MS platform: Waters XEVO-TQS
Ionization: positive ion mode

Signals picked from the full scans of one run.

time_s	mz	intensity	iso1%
494	149.804	2.2e7	-
494	150.381	1.9e7	-
494	534.349	1.8e7	-
494	621.914	1.7e7	-
494	149.676	1.6e7	-
494	666.080	1.6e7	-
494	269.778	1.4e7	-
494	710.118	1.4e7	-
494	710.374	1.4e7	-
494	162.161	1.3e7	-
494	445.885	1.3e7	-
494	534.541	1.2e7	-
494	445.821	1.2e7	-
494	161.905	1.2e7	-
494	162.097	1.1e7	-
497	490.053	1.7e7	-
497	621.786	1.5e7	-
497	117.921	1.5e7	-
497	446.141	1.4e7	-
497	490.437	1.3e7	-
497	750.826	1.2e7	-
497	754.218	1.2e7	-
497	622.618	1.1e7	-
497	753.962	1.1e7	-
497	487.621	9.4e6	-
500	118.113	1.7e7	-
500	534.285	1.7e7	-
500	622.106	1.7e7	-
500	490.181	1.7e7	-
500	489.925	1.6e7	-
500	118.177	1.6e7	-
500	665.888	1.4e7	-
500	709.990	1.3e7	-
500	754.090	1.2e7	-
500	117.729	1.2e7	-
500	490.501	1.1e7	-
500	798.319	1.1e7	-
500	750.890	1.0e7	-
500	162.225	9.7e6	-
503	534.413	1.7e7	-
503	666.144	1.6e7	-
503	118.241	1.5e7	-
503	710.438	1.4e7	-
503	534.477	1.4e7	-
503	666.528	1.2e7	-
503	666.592	9.8e6	-
503	622.682	9.5e6	-
503	798.575	9.0e6	-
506	267.794	2.0e7	-
506	622.170	2.0e7	-
506	622.234	1.8e7	-
506	666.272	1.5e7	-
506	402.291	1.5e7	-
506	267.666	1.3e7	-
506	401.971	1.2e7	-
506	622.554	1.2e7	-
506	753.834	1.1e7	-
506	754.538	9.7e6	-
506	401.779	9.3e6	-
506	621.658	9.0e6	-
509	622.042	1.8e7	-
509	533.901	1.8e7	-
509	533.837	1.6e7	-
509	666.208	1.6e7	-
509	710.246	1.5e7	-
509	666.016	1.4e7	-
509	665.952	1.3e7	-
509	665.824	1.3e7	-
509	709.862	1.3e7	-
509	358.441	1.2e7	-
509	402.163	1.2e7	-
509	118.369	1.1e7	-
509	797.871	1.0e7	-
509	798.063	1.0e7	-
509	797.935	9.7e6	-
509	489.669	9.4e6	-
513	666.336	1.4e7	-
513	710.310	1.4e7	-
513	665.760	1.3e7	-
513	709.798	1.2e7	-
513	798.511	9.5e6	-
516	621.978	1.9e7	-
516	710.054	1.6e7	-
516	666.400	1.5e7	-
516	754.410	1.1e7	-
516	751.146	1.0e7	-
519	117.857	1.6e7	-
519	489.861	1.5e7	-
519	578.580	1.3e7	-
519	446.013	1.3e7	-
519	490.565	1.2e7	-
519	161.841	1.1e7	-
519	710.566	1.0e7	-
519	754.346	1.0e7	-
519	445.693	9.0e6	-
522	578.068	1.9e7	-
522	622.426	1.7e7	-
522	622.298	1.7e7	-
522	118.049	1.6e7	-
522	577.812	1.6e7	-
522	710.502	1.1e7	-
525	578.260	1.9e7	-
525	578.388	1.7e7	-
525	666.464	1.3e7	-
525	402.227	1.1e7	-
525	754.474	9.0e6	-
528	578.324	1.9e7	-
528	578.196	1.8e7	-
528	117.985	1.6e7	-
528	489.989	1.5e7	-
528	710.182	1.4e7	-
528	578.516	1.3e7	-
528	117.793	1.2e7	-
528	402.035	1.2e7	-
528	239.882	1.1e7	-
528	401.907	9.9e6	-
528	343.974	8.9e6	-
532	578.004	1.8e7	-
532	578.132	1.8e7	-
532	621.850	1.6e7	-
532	446.333	1.2e7	-
532	578.644	1.1e7	-
532	445.757	1.1e7	-
532	446.397	1.0e7	-
535	534.093	2.0e7	-
535	534.157	1.9e7	-
535	533.965	1.7e7	-
535	578.452	1.6e7	-
535	577.748	1.4e7	-
535	269.714	1.4e7	-
535	269.586	1.1e7	-
538	178.998	1.3e7	-
541	179.062	1.3e7	-
541	270.162	1.3e7	-
541	179.254	1.1e7	-
541	798.255	9.9e6	-
544	269.842	1.4e7	-
544	622.490	1.3e7	-
544	267.538	1.2e7	-
544	750.954	1.1e7	-
544	751.082	9.8e6	-
547	268.306	1.1e7	-
551	750.698	1.2e7	-
557	687.267	3.2e7	-
557	687.203	3.2e7	-
557	687.331	3.1e7	-
557	687.459	2.4e7	-
557	687.395	2.4e7	-
557	687.715	2.1e7	-
557	687.651	2.0e7	-
557	687.523	1.9e7	-
557	687.779	1.9e7	-
557	683.298	1.9e7	-
557	687.843	1.7e7	-
557	687.907	1.6e7	-
557	688.099	1.6e7	-
557	688.227	1.3e7	-
560	687.587	1.7e7	-
563	761.835	3.4e7	-
563	762.027	3.3e7	-
563	761.771	3.3e7	-
563	761.963	3.3e7	-
563	762.155	3.2e7	-
563	798.895	3.1e7	-
563	762.283	2.9e7	-
563	799.023	2.8e7	-
563	798.831	2.7e7	-
563	798.767	2.6e7	-
563	762.219	2.6e7	-
563	799.151	2.5e7	-
563	799.215	2.5e7	-
563	799.535	2.5e7	-
563	799.407	2.4e7	-
563	762.347	2.4e7	-
563	798.959	2.4e7	-
563	798.575	2.3e7	-
563	799.599	2.3e7	-
563	799.343	2.3e7	-
563	799.727	2.3e7	-
563	799.087	2.3e7	-
563	798.703	2.2e7	-
563	798.639	2.2e7	-
563	799.791	2.2e7	-
563	799.663	2.1e7	-
563	762.475	2.1e7	-
563	799.471	2.1e7	-
563	762.411	2.0e7	-
563	799.279	2.0e7	-
563	798.511	1.9e7	-
563	516.682	1.8e7	-
563	800.047	1.8e7	-
563	798.447	1.8e7	-
563	762.539	1.7e7	-
563	798.383	1.3e7	-
566	757.227	2.1e7	-
566	800.175	1.6e7	-
570	835.506	3.4e7	-
570	835.890	3.0e7	-
570	835.954	2.8e7	-
570	836.082	2.7e7	-
570	836.210	2.5e7	-
570	836.274	2.3e7	-
573	835.570	3.0e7	-
573	835.698	3.0e7	-
573	835.762	3.0e7	-
573	836.018	2.8e7	-
573	835.634	2.8e7	-
573	831.282	2.8e7	-
573	835.826	2.7e7	-
573	836.146	2.6e7	-
573	836.338	2.2e7	-
573	836.402	2.1e7	-
579	569.939	2.3e7	-
579	570.899	2.0e7	-
579	571.219	1.7e7	-
579	542.670	1.3e7	-
582	570.003	3.0e7	-
582	570.067	2.9e7	-
582	570.771	2.4e7	-
582	571.603	1.8e7	-
582	571.155	1.8e7	-
582	571.667	1.7e7	-
582	571.539	1.7e7	-
582	571.411	1.6e7	-
582	571.027	1.6e7	-
582	541.902	1.4e7	-
585	570.835	2.2e7	-
585	571.283	1.9e7	-
585	571.091	1.9e7	-
585	571.347	1.9e7	-
585	569.875	1.8e7	-
585	571.475	1.7e7	-
601	683.298	1.4e7	-
611	796.335	1.6e7	-
611	796.271	1.4e7	-
611	796.463	1.4e7	-
614	761.451	1.3e7	-
617	796.591	1.4e7	-
626	537.229	2.1e7	-
630	536.973	2.4e7	-
630	537.549	1.7e7	-
633	537.101	2.3e7	-
636	613.337	1.5e7	-
639	612.953	2.0e7	-
645	536.717	2.2e7	-
645	537.293	2.0e7	-
649	613.017	1.9e7	-
649	538.190	1.6e7	-
652	536.525	2.4e7	-
652	613.081	1.9e7	-
652	537.357	1.8e7	-
652	537.869	1.7e7	-
652	537.421	1.7e7	-
652	538.061	1.6e7	-
652	537.677	1.6e7	-
652	268.306	1.3e7	-
655	609.369	3.0e7	-
655	536.909	2.3e7	-
655	537.037	2.3e7	-
655	535.437	2.0e7	-
655	612.889	2.0e7	-
658	536.589	2.3e7	-
658	612.697	2.1e7	-
658	537.742	1.7e7	-
661	536.397	2.7e7	-
661	612.633	2.2e7	-
661	537.485	1.7e7	-
661	538.126	1.6e7	-
661	570.003	1.5e7	-
661	537.613	1.5e7	-
661	402.099	1.4e7	-
664	612.569	2.1e7	-
664	612.761	2.0e7	-
664	359.594	1.7e7	-
664	326.369	1.6e7	-
664	460.543	1.4e7	-
668	536.845	2.2e7	-
668	613.273	1.9e7	-
668	537.805	1.7e7	-
671	536.461	2.5e7	-
671	612.825	2.0e7	-
671	613.145	1.9e7	-
671	570.771	1.5e7	-
677	613.209	1.7e7	-
683	536.781	2.3e7	-
683	387.760	1.6e7	-
683	538.254	1.5e7	-
683	570.067	1.4e7	-
687	537.998	1.6e7	-
693	537.934	1.6e7	-
696	536.653	2.1e7	-
696	537.165	2.1e7	-
696	326.433	1.6e7	-
702	326.113	1.5e7	-
706	268.050	1.3e7	-
709	268.306	1.3e7	-
712	541.902	1.5e7	-
721	570.003	1.4e7	-
728	359.594	1.9e7	-
728	268.242	1.3e7	-
731	387.760	1.4e7	-
734	326.177	1.6e7	-
737	401.971	1.3e7	-
740	326.561	1.2e7	-
744	240.586	1.3e7	-
750	761.131	1.2e7	-
769	402.483	1.5e7	-
769	834.418	1.2e7	-
769	571.411	1.2e7	-
778	535.437	1.3e7	-
782	268.178	1.4e7	-
785	761.131	1.3e7	-
791	268.306	1.4e7	-
801	326.433	1.5e7	-
801	326.498	1.5e7	-
801	388.720	1.3e7	-
804	570.771	1.4e7	-
810	488.069	1.2e7	-
813	487.941	1.5e7	-
813	687.203	1.3e7	-
813	571.411	1.2e7	-
813	325.985	1.2e7	-
816	541.902	1.2e7	-
820	488.005	1.2e7	-
832	402.548	1.3e7	-
839	687.267	1.3e7	-
842	536.461	1.3e7	-
842	325.985	1.2e7	-
851	139.497	1.6e7	-
851	180.599	1.4e7	-
857	460.672	1.2e7	-
867	761.195	1.3e7	-
873	401.971	1.4e7	-
873	267.986	1.3e7	-
